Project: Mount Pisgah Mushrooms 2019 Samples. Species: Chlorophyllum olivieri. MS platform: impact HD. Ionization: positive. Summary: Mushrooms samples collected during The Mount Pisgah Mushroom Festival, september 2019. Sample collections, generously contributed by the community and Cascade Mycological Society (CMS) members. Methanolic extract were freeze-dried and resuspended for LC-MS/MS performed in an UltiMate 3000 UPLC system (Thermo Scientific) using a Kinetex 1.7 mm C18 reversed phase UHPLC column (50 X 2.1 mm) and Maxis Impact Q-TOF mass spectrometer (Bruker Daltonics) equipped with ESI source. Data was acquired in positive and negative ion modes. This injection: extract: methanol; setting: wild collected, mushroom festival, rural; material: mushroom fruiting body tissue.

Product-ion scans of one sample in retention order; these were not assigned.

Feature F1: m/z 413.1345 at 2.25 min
136.036 / 999
162.018 / 703
281.086 / 233
137.040 / 61
282.087 / 50
120.039 / 49
163.019 / 48
116.042 / 38
129.076 / 28
186.067 / 25

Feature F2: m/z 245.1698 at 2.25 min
86.065 / 999
189.046 / 832
84.996 / 485
120.017 / 430
213.049 / 400
84.013 / 193
170.037 / 189
84.049 / 186
243.115 / 142
201.098 / 128

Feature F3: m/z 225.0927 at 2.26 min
225.091 / 999
107.060 / 122
161.036 / 109
119.056 / 108
155.058 / 102
120.050 / 94
80.017 / 91
124.992 / 89
125.996 / 86
84.045 / 85

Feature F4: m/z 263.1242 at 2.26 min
201.083 / 999
120.053 / 979
84.997 / 723
160.053 / 340
116.042 / 218
243.097 / 216
105.005 / 205
202.084 / 122
121.057 / 113
144.077 / 100

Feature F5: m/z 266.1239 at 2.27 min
84.996 / 999
105.004 / 301
120.053 / 105
207.047 / 70
144.078 / 62
121.056 / 59
84.049 / 52
86.000 / 38
136.036 / 36
110.042 / 35

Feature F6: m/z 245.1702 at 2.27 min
86.065 / 999
84.013 / 306
213.049 / 291
170.038 / 260
189.045 / 254
84.997 / 243
120.017 / 185
129.075 / 94
84.049 / 89
132.076 / 87

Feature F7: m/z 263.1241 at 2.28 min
120.053 / 999
201.083 / 940
160.053 / 304
84.996 / 262
116.043 / 251
243.096 / 173
103.025 / 139
202.086 / 107
70.032 / 91
261.107 / 89

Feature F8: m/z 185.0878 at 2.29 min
185.087 / 999
157.053 / 369
118.037 / 159
91.023 / 66
144.045 / 61
103.023 / 56
158.055 / 36
86.065 / 31
117.030 / 29
95.055 / 26

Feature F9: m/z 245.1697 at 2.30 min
86.065 / 999
84.013 / 352
84.997 / 211
84.049 / 155
132.075 / 133
170.038 / 127
213.048 / 77
120.052 / 76
112.058 / 68
199.076 / 68

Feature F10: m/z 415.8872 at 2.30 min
129.076 / 999
186.066 / 926
130.024 / 623
178.064 / 440
84.049 / 411
86.064 / 319
84.012 / 302
213.068 / 301
171.090 / 290
397.178 / 287

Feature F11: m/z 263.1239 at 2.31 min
120.053 / 999
116.043 / 280
201.083 / 170
103.025 / 121
121.056 / 58
70.031 / 57
122.044 / 54
86.065 / 50
84.997 / 47
161.047 / 37

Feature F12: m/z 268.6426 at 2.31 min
129.075 / 999
84.049 / 752
224.074 / 342
120.054 / 321
136.036 / 268
84.997 / 253
86.065 / 224
110.043 / 194
84.013 / 194
137.080 / 181

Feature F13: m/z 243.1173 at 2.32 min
86.065 / 999
84.012 / 649
228.164 / 149
197.110 / 137
157.084 / 134
112.059 / 127
169.111 / 118
70.032 / 110
200.100 / 109
116.043 / 102

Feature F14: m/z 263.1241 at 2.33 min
120.053 / 999
116.043 / 233
103.024 / 144
70.031 / 63
121.057 / 54
201.082 / 54
216.096 / 53
122.043 / 47
91.024 / 37
243.095 / 31

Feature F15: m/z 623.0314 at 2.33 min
623.032 / 999
540.002 / 807
477.984 / 298
558.015 / 219
475.988 / 172
393.964 / 156
455.981 / 148
541.007 / 105
413.968 / 75
415.965 / 72

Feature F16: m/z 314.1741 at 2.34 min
178.065 / 999
137.082 / 665
108.016 / 189
314.172 / 162
136.014 / 137
102.062 / 112
110.042 / 103
86.064 / 101
251.125 / 75
179.067 / 72

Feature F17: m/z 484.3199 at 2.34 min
484.320 / 999
271.125 / 715
211.137 / 416
214.101 / 364
86.064 / 328
197.108 / 327
129.076 / 268
116.042 / 264
239.133 / 236
172.049 / 212

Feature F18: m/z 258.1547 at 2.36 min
84.997 / 999
242.053 / 463
241.079 / 250
199.079 / 192
201.085 / 187
187.066 / 164
170.039 / 159
110.042 / 154
120.055 / 152
144.077 / 149

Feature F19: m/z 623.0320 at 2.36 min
623.032 / 999
540.004 / 746
620.240 / 271
477.985 / 237
558.016 / 228
393.962 / 171
475.988 / 146
490.171 / 145
376.087 / 141
621.244 / 124

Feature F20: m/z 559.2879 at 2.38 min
215.121 / 999
86.065 / 877
129.076 / 829
243.118 / 783
446.183 / 631
344.171 / 531
183.128 / 399
300.107 / 299
211.125 / 282
147.052 / 225

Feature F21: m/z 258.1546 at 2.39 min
84.997 / 999
199.077 / 222
242.051 / 180
258.153 / 123
239.065 / 118
144.077 / 90
110.042 / 88
201.083 / 80
97.034 / 78
130.039 / 70

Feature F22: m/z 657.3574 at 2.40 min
412.248 / 999
654.380 / 849
133.036 / 826
129.075 / 654
319.131 / 565
413.247 / 436
84.049 / 391
315.194 / 368
110.043 / 333
655.386 / 310

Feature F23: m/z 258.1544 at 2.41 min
84.996 / 999
242.052 / 162
199.076 / 119
258.156 / 119
97.035 / 92
239.064 / 79
144.078 / 67
110.042 / 54
170.038 / 46
256.090 / 40

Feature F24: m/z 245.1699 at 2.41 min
86.064 / 999
95.030 / 657
103.025 / 657
84.997 / 501
84.048 / 360
243.096 / 338
110.042 / 235
131.026 / 235
107.019 / 230
120.052 / 229

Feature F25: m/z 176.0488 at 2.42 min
120.017 / 999
176.049 / 335
134.034 / 333
133.026 / 329
121.013 / 314
107.021 / 237
108.016 / 228
148.052 / 220
106.037 / 212
130.038 / 211

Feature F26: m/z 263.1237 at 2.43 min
120.053 / 999
116.043 / 249
103.025 / 103
70.031 / 76
121.056 / 65
164.047 / 53
93.039 / 40
201.083 / 36
84.048 / 32
146.033 / 24

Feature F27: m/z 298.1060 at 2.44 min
298.106 / 999
179.060 / 530
252.098 / 93
133.050 / 82
180.063 / 71
120.017 / 55
251.089 / 44
151.062 / 35
120.052 / 31
253.103 / 30

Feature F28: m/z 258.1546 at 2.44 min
84.997 / 999
242.052 / 309
110.043 / 169
97.035 / 168
170.037 / 133
160.052 / 129
95.019 / 128
70.030 / 124
86.065 / 120
201.081 / 116

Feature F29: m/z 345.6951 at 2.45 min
187.087 / 999
86.065 / 549
129.076 / 485
178.066 / 401
84.049 / 355
110.043 / 294
132.075 / 250
169.074 / 221
116.043 / 216
142.062 / 212

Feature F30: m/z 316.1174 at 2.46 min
215.063 / 999
242.076 / 670
316.116 / 529
243.084 / 431
256.092 / 419
161.048 / 336
147.031 / 333
108.015 / 325
298.105 / 323
270.109 / 311

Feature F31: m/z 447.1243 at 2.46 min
373.097 / 999
374.103 / 585
375.106 / 135
86.065 / 38
430.096 / 33
372.091 / 33
129.077 / 28
178.063 / 24
447.122 / 23
198.067 / 23

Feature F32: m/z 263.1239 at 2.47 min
120.053 / 999
116.043 / 215
103.025 / 122
121.056 / 57
70.030 / 56
110.044 / 49
84.049 / 38
160.052 / 36
201.085 / 31
122.044 / 28

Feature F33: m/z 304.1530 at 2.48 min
159.068 / 999
188.050 / 892
132.055 / 450
144.056 / 388
146.035 / 336
170.038 / 234
130.039 / 143
72.047 / 105
142.040 / 103
189.053 / 95

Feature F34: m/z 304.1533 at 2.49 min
159.069 / 999
188.050 / 631
132.055 / 410
144.056 / 370
146.036 / 270
170.037 / 217
130.039 / 165
142.041 / 81
160.072 / 79
205.079 / 69

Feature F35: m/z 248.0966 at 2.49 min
86.065 / 999
166.063 / 560
109.995 / 551
97.993 / 480
116.006 / 475
184.076 / 457
124.012 / 293
178.101 / 229
84.997 / 172
156.079 / 157

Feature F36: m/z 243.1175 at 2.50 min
86.065 / 999
241.123 / 516
84.013 / 511
132.076 / 297
197.108 / 98
227.101 / 86
227.069 / 83
185.089 / 80
135.056 / 68
120.056 / 67

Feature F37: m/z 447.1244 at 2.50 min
373.095 / 999
374.102 / 599
360.087 / 365
359.118 / 331
388.124 / 331
86.066 / 316
129.077 / 311
120.054 / 291
116.043 / 279
110.042 / 245

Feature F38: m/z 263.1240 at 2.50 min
120.054 / 999
116.043 / 241
103.025 / 105
70.031 / 94
164.085 / 69
200.088 / 57
121.058 / 51
110.042 / 48
255.061 / 45
185.050 / 44

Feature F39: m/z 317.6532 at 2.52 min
150.034 / 999
84.049 / 789
159.053 / 687
133.006 / 587
104.024 / 460
315.154 / 360
129.076 / 354
226.101 / 326
244.113 / 311
141.077 / 310

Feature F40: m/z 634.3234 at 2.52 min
634.323 / 999
244.114 / 265
84.049 / 249
315.154 / 234
400.248 / 203
428.243 / 170
129.076 / 154
226.101 / 128
157.110 / 86
197.145 / 84

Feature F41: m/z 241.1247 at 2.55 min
180.000 / 999
152.002 / 660
241.124 / 550
225.072 / 544
143.048 / 518
117.030 / 452
181.997 / 446
158.060 / 432
121.048 / 359
153.998 / 261

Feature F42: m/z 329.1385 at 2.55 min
136.050 / 999
310.106 / 294
110.043 / 290
311.089 / 263
269.077 / 246
120.054 / 201
91.024 / 199
70.031 / 195
119.021 / 172
183.128 / 166

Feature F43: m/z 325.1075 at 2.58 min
325.107 / 999
279.099 / 892
190.030 / 290
280.105 / 229
281.114 / 216
120.017 / 149
172.055 / 140
110.042 / 121
146.035 / 118
136.050 / 113

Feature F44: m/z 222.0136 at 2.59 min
161.056 / 999
117.030 / 435
143.047 / 409
133.058 / 389
160.054 / 317
144.053 / 286
152.003 / 276
160.073 / 270
145.026 / 267
132.054 / 247

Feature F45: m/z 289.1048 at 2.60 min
243.096 / 999
289.105 / 867
141.041 / 272
103.025 / 215
153.042 / 202
95.030 / 200
107.020 / 166
244.100 / 137
131.023 / 132
146.072 / 126

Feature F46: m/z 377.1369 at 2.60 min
243.071 / 999
377.137 / 305
172.065 / 191
244.075 / 144
348.124 / 134
216.059 / 108
120.053 / 94
178.064 / 81
359.126 / 72
200.062 / 71

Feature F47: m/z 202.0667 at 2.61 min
109.023 / 999
202.066 / 400
108.016 / 398
160.053 / 110
115.026 / 108
143.051 / 97
158.097 / 86
91.022 / 80
130.039 / 80
145.028 / 79

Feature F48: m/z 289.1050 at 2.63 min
243.096 / 999
289.105 / 793
141.041 / 304
103.025 / 273
153.042 / 226
95.030 / 215
107.020 / 190
131.023 / 177
244.101 / 134
146.071 / 116

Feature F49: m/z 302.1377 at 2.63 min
159.069 / 999
132.055 / 350
170.038 / 168
130.039 / 140
144.056 / 99
160.072 / 96
114.027 / 96
142.040 / 90
116.043 / 89
285.110 / 54

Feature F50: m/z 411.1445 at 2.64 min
137.020 / 999
178.065 / 246
110.043 / 238
181.076 / 173
129.075 / 162
136.050 / 155
86.065 / 130
281.116 / 115
180.058 / 108
157.075 / 105

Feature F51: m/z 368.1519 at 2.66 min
136.050 / 999
188.050 / 536
146.036 / 137
119.022 / 112
91.024 / 84
159.069 / 82
205.077 / 77
189.054 / 70
137.054 / 64
120.053 / 54

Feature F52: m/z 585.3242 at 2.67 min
129.076 / 999
245.097 / 989
185.072 / 666
116.043 / 616
300.142 / 607
86.064 / 552
243.116 / 477
187.088 / 469
136.050 / 416
215.120 / 395

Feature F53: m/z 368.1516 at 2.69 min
229.044 / 999
136.050 / 935
368.152 / 912
188.050 / 498
110.043 / 342
120.054 / 320
309.099 / 306
247.056 / 280
308.092 / 244
230.047 / 199

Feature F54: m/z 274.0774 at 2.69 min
120.053 / 999
166.064 / 300
94.022 / 217
84.013 / 204
252.081 / 188
204.015 / 180
186.070 / 123
223.045 / 123
231.094 / 94
228.084 / 84

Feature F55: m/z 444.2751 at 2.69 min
186.104 / 999
214.100 / 700
86.065 / 665
215.121 / 624
110.042 / 460
243.117 / 414
116.043 / 345
197.072 / 331
169.076 / 326
129.076 / 290

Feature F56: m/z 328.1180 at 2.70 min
141.041 / 999
146.035 / 493
188.050 / 314
95.030 / 149
144.056 / 141
118.037 / 124
328.119 / 110
142.044 / 72
170.038 / 57
147.039 / 49

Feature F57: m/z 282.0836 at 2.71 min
120.053 / 999
200.051 / 279
172.054 / 258
218.064 / 141
157.041 / 126
103.025 / 115
182.038 / 113
190.066 / 85
121.056 / 77
129.043 / 51

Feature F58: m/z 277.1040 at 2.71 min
120.053 / 999
201.082 / 141
86.065 / 114
84.014 / 105
121.057 / 99
166.065 / 90
103.025 / 87
95.029 / 81
215.099 / 79
110.040 / 71

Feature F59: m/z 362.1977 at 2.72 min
120.053 / 999
110.042 / 493
217.114 / 456
70.031 / 436
178.065 / 367
188.052 / 330
129.075 / 327
201.104 / 276
159.068 / 274
136.050 / 262

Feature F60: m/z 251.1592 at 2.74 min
251.160 / 999
137.082 / 551
138.085 / 74
120.053 / 58
163.099 / 52
136.073 / 34
120.016 / 31
95.031 / 31
136.052 / 25
149.081 / 23
